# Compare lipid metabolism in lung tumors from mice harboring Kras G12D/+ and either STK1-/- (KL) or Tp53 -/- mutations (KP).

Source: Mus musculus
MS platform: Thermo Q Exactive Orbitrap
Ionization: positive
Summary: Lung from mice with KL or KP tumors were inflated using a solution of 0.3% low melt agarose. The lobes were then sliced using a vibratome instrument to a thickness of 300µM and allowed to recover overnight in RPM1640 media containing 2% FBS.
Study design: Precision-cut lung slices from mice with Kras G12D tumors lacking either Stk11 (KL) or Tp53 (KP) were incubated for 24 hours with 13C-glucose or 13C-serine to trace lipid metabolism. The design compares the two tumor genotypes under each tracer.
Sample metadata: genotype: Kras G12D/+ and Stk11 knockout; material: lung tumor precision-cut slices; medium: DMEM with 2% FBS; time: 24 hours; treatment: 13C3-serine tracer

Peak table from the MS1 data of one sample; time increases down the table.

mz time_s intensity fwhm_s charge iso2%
1530.145 721 6.0e6 7 1 42
709.554 721 5.8e6 5 1 -
1551.115 721 4.2e6 5 1 -
704.522 721 2.9e6 5 1 -
827.780 721 2.7e6 6 - -
625.519 721 2.3e6 4 1 -
812.543 721 2.3e6 7 1 -
754.536 721 2.1e6 8 - -
859.653 721 1.9e6 6 1 -
719.606 721 1.8e6 4 1 -
1483.051 721 1.4e6 8 1 -
1462.123 721 1.1e6 4 1 -
531.462 721 7.5e5 6 - -
1438.081 721 7.3e5 4 - -
1309.835 721 6.3e5 3 - -
1453.102 721 6.1e5 3 - -
522.597 722 1.8e6 7 1 -
865.796 722 1.7e6 6 1 -
950.817 722 1.6e6 5 1 -
862.786 722 1.4e6 7 - -
868.642 722 1.2e6 4 - -
738.541 722 1.0e6 5 - -
812.616 722 9.4e5 4 - -
927.812 722 8.1e5 4 - -
1605.166 722 6.2e5 4 - -
858.601 722 5.8e6 6 1 17
1476.135 722 4.3e6 6 1 -
1527.110 722 1.9e6 6 - -
740.556 722 1.7e6 2 - -
778.537 722 1.3e6 4 - -
780.590 722 1.3e6 4 - -
601.519 722 1.2e6 3 - -
1459.094 722 1.2e6 3 - -
544.457 722 1.1e6 4 - -
925.805 722 7.6e5 5 - -
627.535 722 7.4e5 8 - -
604.494 722 6.9e5 3 - -
1456.075 722 5.9e5 4 1 -
774.543 723 2.5e6 4 1 -
1548.142 723 2.5e6 3 1 -
824.769 723 1.7e6 7 1 -
953.827 723 1.7e6 5 1 31
1598.151 723 1.6e6 2 1 -
828.783 723 1.6e6 4 - -
1573.141 723 1.2e6 3 - -
1536.135 723 1.1e6 2 1 -
551.504 723 7.7e5 6 - -
1435.130 723 7.5e5 2 - -
1503.156 723 4.8e6 3 - -
1574.154 723 4.5e6 3 1 53
1570.166 723 4.3e6 8 - -
768.590 723 2.4e6 7 1 -
807.636 723 2.0e6 2 - -
1502.104 723 2.0e6 5 - -
774.592 723 1.6e6 3 - -
1335.850 723 1.5e6 3 1 -
1580.154 723 9.7e5 5 1 -
816.554 723 8.8e5 6 - -
1432.076 723 7.8e5 6 - -
1451.126 724 5.9e6 4 - -
1480.130 724 5.5e6 4 1 43
1476.096 724 4.6e6 4 1 -
1409.078 724 1.7e6 4 - -
1509.146 724 1.6e6 3 - -
1450.082 724 1.3e6 2 1 -
1465.171 724 3.4e6 5 1 51
792.552 725 1.4e6 4 - -
1440.100 725 3.1e6 6 1 -
725.001 725 1.7e6 6 - -
739.581 725 1.4e6 9 - -
1532.105 725 1.1e6 4 - -
744.333 726 1.5e6 4 - -
1427.125 726 7.5e5 6 - -
1496.048 728 2.1e6 5 1 -
704.558 729 3.2e6 7 - -
607.510 729 8.1e5 5 - -
1506.147 729 4.8e6 4 1 -
754.538 729 2.9e6 5 1 -
1427.088 729 2.2e6 4 - -
1515.101 729 1.5e6 4 - -
1426.084 730 1.5e6 5 - -
1472.049 730 6.3e6 4 1 81
770.510 730 1.7e6 4 - -
1507.093 730 1.6e6 6 - -
1558.160 730 1.3e6 3 - -
790.538 730 1.2e6 5 - -
816.590 731 4.8e6 5 1 -
730.538 731 1.8e6 4 - -
705.562 731 1.6e6 4 - -
1534.160 731 1.4e6 4 - -
828.783 731 9.4e5 3 - -
1434.090 732 4.0e6 4 1 -
1550.152 732 3.0e6 7 - -
836.607 732 3.0e6 4 - -
746.510 732 2.2e6 6 1 -
1533.110 732 1.3e6 5 - -
757.622 732 5.8e6 6 1 -
583.509 732 4.0e6 6 1 -
1536.173 732 3.4e6 3 1 50
1424.049 732 2.2e6 5 1 -
1498.061 732 1.8e6 5 1 -
1506.088 732 1.4e6 4 - -
1560.171 732 1.2e6 5 1 -
571.579 733 3.1e6 5 - -
741.525 733 1.7e6 15 - -
1551.156 733 2.0e6 9 - -
553.568 734 3.4e6 5 - -
822.601 734 2.4e6 9 1 -
1436.099 734 1.3e6 8 - -
772.601 734 1.2e6 5 - -
1534.120 734 4.0e6 4 1 -
1466.158 734 8.7e5 4 - -
572.582 734 7.2e5 4 - -
1462.111 735 4.6e6 8 1 22
1451.063 735 2.9e6 7 1 -
1453.106 735 3.1e6 6 - -
1578.183 735 2.8e6 6 1 -
1566.147 735 2.1e6 5 1 -
1444.072 735 1.6e6 6 1 -
585.524 735 1.4e6 7 - -
798.541 735 1.3e6 9 - -
557.497 736 1.2e6 6 - -
586.527 736 9.5e5 4 - -
577.519 736 3.5e6 6 1 -
1442.059 736 2.0e6 6 - -
1500.082 736 1.4e6 5 1 -
1468.075 737 1.8e6 5 1 59
730.574 737 1.6e6 7 - -
717.526 737 1.4e6 8 - -
773.528 737 1.0e6 10 - -
704.579 737 9.9e5 10 - -
799.545 737 9.2e5 5 - -
1452.102 737 3.2e6 6 - -
556.494 737 2.2e6 6 - -
1536.133 737 2.2e6 12 1 -
1476.074 737 2.2e6 10 1 -
1454.109 737 2.1e6 4 - -
780.553 737 1.9e6 15 - -
609.524 738 1.5e6 4 - -
521.456 738 4.1e6 6 1 -
797.635 738 3.8e6 6 1 -
1443.062 738 1.4e6 6 - -
765.525 738 1.1e6 5 - -
1532.105 738 6.3e5 4 1 -
1482.147 739 2.8e6 7 1 53
1514.141 739 1.8e6 6 1 -
704.525 739 9.5e5 6 - -
1498.118 739 8.0e5 4 - -
1132.772 739 8.0e5 5 - -
575.503 739 8.0e5 5 - -
903.811 739 6.3e6 25 1 23
824.770 739 1.6e6 14 1 -
1584.137 739 1.5e6 3 1 -
688.527 739 1.0e6 5 - -
865.795 739 9.8e5 8 - -
545.456 739 7.5e5 4 - -
798.600 740 3.2e6 6 1 21
1628.200 740 3.2e6 4 1 62
827.780 740 2.8e6 10 1 -
731.692 740 2.2e6 8 1 -
580.493 740 1.9e6 4 1 -
1540.120 740 1.4e6 12 - -
870.658 740 9.9e5 4 - -
802.626 740 9.3e5 5 - -
1552.128 740 6.3e6 4 1 -
1583.182 740 2.6e6 4 - -
861.669 740 2.0e6 6 1 -
1549.187 740 1.8e6 8 - -
1542.089 740 1.7e6 4 1 -
1558.124 740 1.7e6 4 1 -
1563.207 740 1.4e6 4 1 -
1471.092 740 1.1e6 5 - -
812.545 740 8.8e5 4 - -
652.521 740 5.7e5 4 - -
856.582 741 5.7e6 4 1 -
732.590 741 4.4e6 6 1 -
745.621 741 2.9e6 5 1 -
1586.152 741 2.6e6 4 1 45
767.686 741 2.2e6 9 1 -
1560.138 741 2.0e6 9 1 -
1581.204 741 1.9e6 7 - -
804.591 741 1.7e6 5 1 -
1537.191 741 9.0e5 9 1 -
547.400 741 8.3e5 4 - -
595.472 741 6.3e5 3 - -
611.519 741 5.7e5 3 - -
1626.146 741 3.5e6 4 1 59
1526.113 741 3.0e6 5 1 101
814.535 741 2.9e6 4 1 -
1604.200 741 2.6e6 6 1 -
651.535 741 2.6e6 5 1 -
1592.163 741 1.9e6 8 1 -
778.565 741 1.9e6 5 - -
800.559 741 1.8e6 6 1 -
910.632 741 1.8e6 5 - -
776.616 741 1.6e6 5 - -
613.482 741 1.1e6 5 - -
611.540 741 1.1e6 6 - -
1617.166 741 9.8e5 6 - -
765.679 741 9.7e5 9 - -
856.815 741 6.8e5 3 - -
651.512 741 6.4e5 2 - -
866.798 741 6.2e5 3 - -
1584.098 742 1.9e6 4 1 -
755.569 742 1.8e6 5 - -
680.525 742 1.8e6 5 1 -
1545.109 742 1.6e6 3 1 -
1516.074 742 1.3e6 4 1 -
1584.187 742 1.3e6 6 1 -
925.805 742 8.7e5 4 - -
651.497 742 6.6e5 3 - -
762.543 743 6.6e6 5 1 -
1580.200 743 2.2e6 7 - -
1562.151 743 1.7e6 8 1 -
1504.126 743 1.5e6 8 - -
1538.147 743 1.5e6 9 1 -
769.692 743 1.1e6 3 - -
1613.226 743 1.1e6 3 1 -
773.615 743 7.6e5 6 - -
956.807 743 6.5e5 8 - -
1602.145 743 6.7e6 4 1 62
1311.852 743 1.5e6 5 1 -
764.675 743 1.5e6 4 - -
1606.209 743 1.3e6 13 - -
1616.163 743 1.0e6 6 - -
839.623 743 9.1e5 4 - -
829.787 743 6.1e5 4 - -
1558.176 744 3.5e6 6 1 51
780.590 744 2.3e6 7 1 -
1518.089 744 1.8e6 7 1 -
828.611 744 6.9e5 7 - -
911.635 744 5.8e5 3 - -
1560.097 744 3.3e6 4 1 86
628.538 744 3.0e6 7 1 -
1492.076 744 1.0e6 9 - -
777.619 744 8.6e5 6 - -
848.556 744 6.4e5 5 - -
1552.171 745 2.9e6 7 1 -
1534.178 745 2.6e6 6 1 47
1494.087 745 1.8e6 7 1 70
806.606 745 1.2e6 7 - -
1502.114 745 3.3e6 6 1 -
860.616 745 3.0e6 9 - -
607.513 745 1.9e6 5 - -
1532.148 745 1.7e6 5 - -
807.609 745 1.3e6 4 - -
1444.110 745 8.1e5 4 - -
627.535 746 6.4e6 7 - -
1466.152 746 2.0e6 6 1 -
825.773 746 7.4e5 9 - -
790.536 746 4.6e6 9 1 -
589.483 746 2.0e6 4 - -
1595.247 746 1.3e6 4 - -
571.472 746 9.5e5 6 - -
1527.220 746 8.7e5 3 - -
767.606 746 8.6e5 9 - -
1478.154 747 5.8e6 7 1 -
1337.867 747 3.8e6 11 1 41
1512.094 747 2.9e6 5 1 101
1477.140 747 1.4e6 4 - -
1493.077 747 1.3e6 7 - -
1619.247 747 1.0e6 4 - -
1526.153 747 9.2e5 10 - -
819.572 747 9.1e5 4 - -
740.557 747 5.8e6 8 1 -
606.509 747 4.6e6 7 - -
1512.098 747 4.3e6 5 1 69
1462.121 747 3.0e6 5 1 -
603.535 747 2.8e6 7 1 -
861.619 747 2.0e6 8 - -
887.636 747 1.7e6 5 - -
818.569 747 9.3e5 7 - -
1450.122 748 9.1e5 9 1 -
1468.168 748 7.5e5 6 - -
886.632 749 3.4e6 7 - -
728.560 749 2.7e6 5 1 -
1489.138 749 2.4e6 12 - -
1464.132 749 1.9e6 6 1 -
844.585 749 1.9e6 4 - -
745.669 749 1.3e6 12 - -
1476.138 749 1.2e6 7 - -
565.483 749 1.1e6 7 - -
1491.147 749 1.0e6 4 - -
784.641 749 8.0e5 4 - -
756.591 749 7.0e5 6 - -
1528.224 749 7.3e5 3 - -
907.794 750 1.7e6 13 1 -
831.635 750 9.4e5 9 - -
692.559 750 8.9e5 17 - -
639.498 750 8.1e5 7 - -
621.488 750 5.9e5 4 - -
771.637 750 1.4e6 7 1 -
537.535 751 3.6e6 6 1 -
782.606 751 3.5e6 6 1 -
1490.144 751 1.8e6 8 - -
1560.193 751 1.0e6 4 1 -
714.544 751 7.9e5 8 - -
1516.161 751 5.9e5 5 - -
1556.199 751 5.6e6 5 1 -
1480.165 751 5.3e6 12 1 42
829.678 751 4.4e6 5 1 13
1554.188 751 3.8e6 6 1 -
678.544 751 3.5e6 5 1 -
906.791 751 2.8e6 13 - -
858.599 751 2.4e6 5 1 -
1497.201 751 1.4e6 4 1 -
1513.187 751 1.3e6 4 - -
1494.186 751 1.2e6 5 1 57
1566.229 751 9.9e5 4 - -
924.802 751 9.5e5 29 - -
701.531 751 8.2e5 10 - -
1492.170 751 6.5e5 4 - -
850.785 751 6.4e5 5 - -
1589.225 751 6.1e5 6 1 -
970.719 752 3.3e6 5 1 18
778.576 752 3.3e6 5 1 -
764.559 752 3.1e6 7 1 -
778.626 752 2.9e6 6 - -
1499.215 752 2.8e6 4 1 40
822.627 752 1.9e6 7 - -
758.605 752 1.3e6 7 - -
816.551 752 1.2e6 5 1 -
653.551 752 1.1e6 6 - -
1672.224 752 9.1e5 5 - -
813.547 752 9.0e5 13 - -
840.574 752 7.8e5 21 1 -
717.527 752 7.6e5 10 - -
754.536 752 7.3e5 5 - -
1585.197 752 7.1e5 8 - -
1528.128 752 7.1e5 3 1 -
605.551 752 6.3e5 2 - -
684.203 752 5.4e6 5 1 46
744.665 752 2.1e6 12 - -
1422.126 752 1.8e6 5 1 -
713.515 752 8.7e5 5 - -
1502.154 752 8.6e5 7 1 -
1649.226 752 6.6e5 3 - -
1565.224 753 7.7e5 7 - -
1488.177 753 6.7e5 6 - -
615.498 754 3.1e6 6 1 -
812.543 754 1.6e6 8 - -
894.836 754 1.5e6 15 - -
552.635 754 1.4e6 10 - -
1470.089 754 1.0e6 5 1 -
850.653 754 6.1e5 5 - -
951.821 754 4.3e6 20 1 -
1464.174 754 3.5e6 6 1 -
1513.140 754 1.4e6 13 - -
1436.105 754 1.3e6 5 1 -
828.642 754 1.3e6 4 - -
1462.160 754 1.1e6 6 1 -
1580.202 754 1.0e6 7 - -
1496.103 754 9.8e5 5 1 -
928.831 754 8.8e5 8 - -
1420.112 754 8.6e5 5 1 -
562.527 754 7.6e5 5 - -
1446.128 754 7.1e5 5 - -
839.554 754 7.0e5 8 - -
954.830 755 2.6e6 19 1 18
802.574 755 2.1e6 6 - -
1404.080 755 1.8e6 4 1 50
1514.192 755 1.8e6 5 1 45
1472.143 755 1.7e6 5 1 36
816.588 755 1.4e6 4 1 -
597.488 755 1.3e6 7 1 -
791.562 755 1.2e6 19 - -
1313.867 755 8.1e5 5 - -
925.805 755 7.7e5 15 - -
1471.134 755 7.3e5 9 - -
788.543 755 6.9e5 13 - -
755.567 755 4.7e6 4 1 -
1454.096 755 3.8e6 4 1 57
808.621 755 1.4e6 7 1 -
1520.107 755 1.3e6 6 1 75
661.613 755 1.1e6 6 - -
570.509 755 8.2e5 10 - -
1563.157 755 7.9e5 8 - -
540.503 756 5.1e6 5 1 -
575.540 756 3.8e6 5 1 -
756.634 756 3.0e6 7 1 -
1504.113 756 2.8e6 5 1 -
1533.202 756 2.6e6 13 - -
1466.187 756 2.4e6 6 1 -
561.524 756 2.1e6 6 - -
535.472 756 1.7e6 5 1 -
611.540 756 1.6e6 5 1 -
711.496 756 1.2e6 4 - -
974.817 756 1.2e6 20 - -
1490.189 756 1.1e6 5 1 -
1448.141 756 9.1e5 5 1 -
613.480 756 7.8e5 7 - -
687.628 756 6.6e5 6 - -
692.523 756 5.9e5 4 - -
950.817 756 5.7e6 20 - -
953.827 756 4.4e6 23 - -
775.545 756 3.2e6 5 - -
893.833 756 2.4e6 14 - -
1540.207 756 1.0e6 7 1 -
855.811 756 8.9e5 18 - -
671.503 756 8.9e5 4 - -
